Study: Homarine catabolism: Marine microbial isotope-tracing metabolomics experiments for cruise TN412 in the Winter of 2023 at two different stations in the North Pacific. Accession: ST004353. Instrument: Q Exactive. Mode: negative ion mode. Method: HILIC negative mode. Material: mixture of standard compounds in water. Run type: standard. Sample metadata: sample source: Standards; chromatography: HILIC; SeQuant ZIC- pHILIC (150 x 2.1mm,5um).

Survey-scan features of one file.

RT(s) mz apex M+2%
776 205.994 6.8e4 -
776 239.945 4.5e4 -
777 166.014 5.9e4 -
778 135.982 4.1e4 -
778 148.051 1.7e5 -
778 82.029 1.7e5 -
778 134.035 1.5e5 -
778 82.040 1.5e5 -
778 122.035 1.5e5 -
778 105.045 1.5e5 -
778 81.045 1.4e5 -
778 130.040 1.3e5 -
778 131.035 1.3e5 -
778 95.024 1.3e5 -
778 110.035 1.3e5 -
778 121.051 1.3e5 -
778 123.055 1.2e5 -
778 107.024 1.1e5 -
778 111.055 1.0e5 -
778 118.040 1.0e5 -
778 171.067 1.0e5 -
778 150.066 9.8e4 -
778 124.051 9.7e4 -
778 65.997 9.0e4 -
778 149.046 8.7e4 -
778 97.040 8.2e4 -
778 86.024 7.6e4 -
778 125.035 7.5e4 -
778 108.019 7.4e4 -
778 162.067 6.7e4 -
778 147.067 6.6e4 -
778 189.078 6.3e4 -
778 94.029 3.3e4 -
778 115.003 2.7e4 -
779 363.079 1.1e5 -
779 214.021 6.8e4 -
779 145.123 4.3e4 -
780 84.008 7.8e4 -
780 196.010 6.5e4 -
780 111.019 5.0e4 -
